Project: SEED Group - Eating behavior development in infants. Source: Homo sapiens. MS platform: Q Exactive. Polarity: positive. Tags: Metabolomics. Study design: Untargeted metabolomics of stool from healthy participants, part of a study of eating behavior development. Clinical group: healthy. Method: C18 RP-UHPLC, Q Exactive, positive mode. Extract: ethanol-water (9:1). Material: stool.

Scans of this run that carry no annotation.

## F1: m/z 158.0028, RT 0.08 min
158.003 2
153.956 3
146.961 6
135.945 5
128.951 11
125.961 2
125.002 100
114.971 1
112.112 1
111.968 2
107.950 2
106.992 48
97.008 43
90.948 2
88.968 2
84.960 2
78.997 11
72.937 2
55.935 9

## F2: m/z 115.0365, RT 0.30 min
115.036 5
113.036 2
104.031 3
102.022 1
101.025 2
100.024 10
93.020 3
92.030 2
92.000 2
91.023 7
91.001 1
86.096 1
86.011 1
84.015 7
83.025 2
82.018 2
82.014 1
80.034 2
77.009 1
75.010 2
72.937 1
72.028 2
71.029 9
70.065 100
56.965 14

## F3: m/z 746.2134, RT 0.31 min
746.213 100
622.625 7
578.700 6
485.303 23
466.559 6
404.089 6
336.068 7
284.044 21
275.011 5
266.031 6
260.045 10
242.033 29
204.087 8
176.023 7
168.065 7
144.066 6
138.055 65
135.004 6
132.987 7
95.996 5

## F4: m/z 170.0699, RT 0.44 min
170.069 7
167.967 5
163.028 4
151.950 9
148.057 7
147.034 3
146.996 5
146.030 9
133.033 10
130.016 4
129.021 5
128.071 3
128.019 19
126.044 11
125.970 5
118.035 5
113.036 22
110.060 4
108.961 14
107.960 100
106.963 5
104.031 23
102.970 5
100.024 5
89.060 4
88.953 24
84.960 23
56.965 15

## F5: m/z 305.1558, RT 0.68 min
305.156 100
274.096 1
273.094 27
263.905 3
259.115 1
231.083 1
222.944 1
217.105 3
215.089 1
204.933 3
186.923 1
177.044 2
175.034 2
133.017 1
132.102 1
111.091 1
90.977 2
86.096 2
56.965 1

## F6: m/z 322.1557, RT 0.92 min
322.155 18
305.145 2
304.144 29
303.141 100
277.095 10
251.079 1
233.070 3
207.054 3
189.044 1
163.028 2

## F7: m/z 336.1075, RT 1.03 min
336.106 54
318.123 21
317.120 64
308.907 12
307.016 7
294.917 15
290.896 17
278.098 5
277.095 26
265.095 8
252.084 9
251.080 60
247.085 17
234.073 14
233.069 100
221.070 25
208.057 5
207.054 39
203.058 11
195.054 6
189.043 17
181.038 7
177.043 32
163.028 31
151.028 9
133.017 21
119.002 7
56.965 10

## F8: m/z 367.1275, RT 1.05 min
343.881 2
339.220 1
322.125 6
321.122 100
315.885 1
278.099 1
277.095 27
259.085 2
251.080 10
233.070 22
207.054 14
189.043 7
181.038 1
163.028 8
145.017 1
119.001 1
90.977 4

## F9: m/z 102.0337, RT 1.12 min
97.007 5
88.023 21
85.028 2
84.960 16
83.049 1
79.018 58
74.975 2
70.013 11
60.958 2
60.045 3
56.965 100
55.055 2

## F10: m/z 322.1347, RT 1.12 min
305.146 1
304.144 25
303.141 100
277.094 3
263.136 5
262.134 1
251.080 2
233.069 3
207.055 3
193.065 1
189.043 1
163.028 2

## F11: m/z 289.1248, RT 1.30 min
289.125 100
274.917 3
272.907 1
266.911 7
265.911 4
261.032 1
260.934 1
251.915 1
248.900 11
238.915 4
237.907 3
232.087 1
231.084 30
230.889 1
227.201 2
220.935 7
220.906 6
217.105 2
210.921 3
192.911 9
190.953 1
174.900 3
172.942 1
102.970 1
90.977 37
84.960 9
81.070 1
56.965 2

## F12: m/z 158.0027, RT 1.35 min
158.003 2
153.956 4
148.018 2
146.961 9
140.107 1
135.945 6
129.979 1
128.951 12
126.006 1
125.961 3
125.002 100
112.112 3
112.076 3
111.968 3
107.950 2
106.992 40
102.970 1
98.096 2
97.065 1
97.008 42
90.948 3
88.968 3
84.960 4
84.081 2
78.997 7
72.937 2
56.965 2
55.935 10

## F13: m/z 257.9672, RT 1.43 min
257.967 11
252.962 6
248.941 8
235.951 5
234.952 100
230.930 3
216.952 2
204.933 1
84.960 3

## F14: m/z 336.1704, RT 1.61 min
336.170 19
318.125 2
317.121 5
308.907 5
305.145 2
304.144 26
303.141 100
294.918 4
290.896 7
277.094 4
265.096 1
252.083 2
251.080 8
247.086 2
234.073 4
233.070 15
221.070 3
207.054 6
203.060 1
189.043 3
177.043 5
163.028 4
151.029 1
133.017 2
119.003 1

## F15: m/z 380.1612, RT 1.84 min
362.150 26
361.147 100
339.222 2
303.141 9
250.940 2
232.929 3
176.936 1
89.060 3
61.049 1

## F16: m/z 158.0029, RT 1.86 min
153.956 6
146.961 12
140.107 2
135.945 9
129.979 2
128.951 18
125.961 4
125.003 100
116.071 2
112.112 4
112.076 4
111.968 4
107.950 3
106.992 41
98.096 2
98.060 2
97.065 2
97.008 43
90.948 4
88.969 4
86.096 2
84.960 7
84.081 3
78.997 7
72.937 3
70.065 2
56.965 3
55.935 15

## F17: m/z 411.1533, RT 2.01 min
388.893 1
370.882 6
368.886 1
366.152 8
365.148 100
354.874 2
352.871 2
336.865 1
321.122 15
303.112 2
278.099 1
277.095 19
259.084 4
251.080 12
234.072 1
233.069 22
207.054 15
189.043 7
181.038 1
163.028 7
145.017 1
119.001 1

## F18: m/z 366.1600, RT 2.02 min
366.160 87
348.171 30
347.168 100
321.118 5
308.163 3
307.162 14
305.153 2
277.095 7
251.079 6
233.070 10
207.055 5
189.042 3
163.028 5
90.977 4
70.065 2

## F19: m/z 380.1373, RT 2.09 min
380.135 100
362.152 9
361.147 25
337.095 16
322.125 6
321.121 20
307.082 12
293.066 6
292.059 9
291.112 7
278.099 19
277.095 84
265.095 5
251.080 25
249.042 12
248.033 6
247.085 9
234.073 8
233.069 56
221.069 16
208.057 7
207.054 38
203.058 7
189.043 17
177.044 17
163.028 30
133.017 10
119.001 7

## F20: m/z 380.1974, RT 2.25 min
380.197 87
371.069 9
363.043 10
361.146 4
353.059 8
349.174 3
348.171 34
347.168 100
335.048 3
321.141 2
305.157 3
261.130 1
226.051 1
208.039 2
89.060 2
81.070 2
70.066 1

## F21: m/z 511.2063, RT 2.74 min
511.210 100
485.303 1
453.204 2
452.218 2
409.174 4
379.164 1
365.147 1
321.122 1
303.110 1
277.095 6
265.094 1
259.084 1
251.080 8
247.085 2
233.070 14
221.070 2
207.054 11
195.054 1
189.044 5
181.039 2
177.044 2
163.028 7
145.017 2
133.017 1
119.002 2
100.991 1
56.965 1

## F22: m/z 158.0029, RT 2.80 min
158.003 1
153.956 2
148.018 1
146.961 4
135.945 3
134.996 2
128.951 6
125.961 1
125.003 100
116.986 2
112.112 3
112.076 2
106.992 43
98.975 2
97.065 2
97.008 44
90.948 1
88.968 1
86.096 1
84.960 3
84.081 1
78.997 8
56.965 2
55.935 5
55.055 1

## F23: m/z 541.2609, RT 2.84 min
541.263 100
485.301 1
483.268 1
482.264 3
277.095 1
271.129 1
251.080 1
233.069 2
207.055 1
163.028 1

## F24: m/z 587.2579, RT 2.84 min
542.257 10
541.253 100
497.227 9
453.200 4
409.175 3
391.163 3
365.149 7
347.138 8
321.122 17
303.111 9
278.097 2
277.095 52
259.085 5
251.080 30
234.072 2
233.070 63
231.055 2
207.054 37
189.043 17
181.038 4
163.028 21
145.017 5
137.012 1
133.086 2
119.002 3
100.991 3
89.060 3
56.965 2

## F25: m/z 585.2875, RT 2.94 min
585.291 100
527.295 2
526.291 5
485.303 1
277.094 1
251.081 1
233.069 1
207.054 1
163.028 1
89.060 1

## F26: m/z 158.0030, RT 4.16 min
158.003 2
148.019 2
146.961 1
130.008 1
128.951 2
125.003 100
112.112 2
112.076 2
106.992 42
97.008 43
84.960 1
78.997 8
56.965 2
55.935 2

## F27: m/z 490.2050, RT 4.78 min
444.174 2
426.162 6
422.161 2
421.157 23
408.150 4
404.149 9
403.146 100
402.135 1
386.139 8
385.136 90
368.129 2
367.171 1
367.125 26
349.113 7
277.005 16
258.994 7
202.214 2
195.031 2
171.136 3
133.084 5
109.099 2
95.084 2
89.064 2
89.058 11
87.043 3
81.069 2
74.095 5
67.053 2

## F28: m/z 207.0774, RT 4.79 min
184.969 51
177.127 6
174.985 11
172.967 2
167.013 1
163.963 5
162.007 5
156.974 1
153.007 1
143.997 39
140.071 2
135.117 2
134.996 11
125.986 16
120.981 8
116.986 11
112.076 3
107.085 1
105.070 1
102.970 23
98.975 8
95.086 1
93.070 2
84.960 100
84.081 1
81.070 1
67.055 1
56.965 3

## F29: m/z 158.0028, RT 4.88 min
158.003 2
148.018 2
130.008 1
125.002 100
112.112 2
112.076 2
106.992 43
102.091 2
97.008 43
84.960 1
78.997 8
57.070 1
56.965 1
55.055 2

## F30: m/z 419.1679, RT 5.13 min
414.163 6
409.156 12
396.150 2
392.149 8
391.146 100
382.139 1
374.137 3
373.135 51
364.130 3
355.125 5
337.112 5
333.159 2
281.173 1
247.049 2
221.153 4
207.054 4
203.143 2
189.044 2
181.039 2
175.148 2
163.028 9
161.133 2
123.117 1
121.101 2
119.085 1
107.085 2
81.070 3
56.965 1
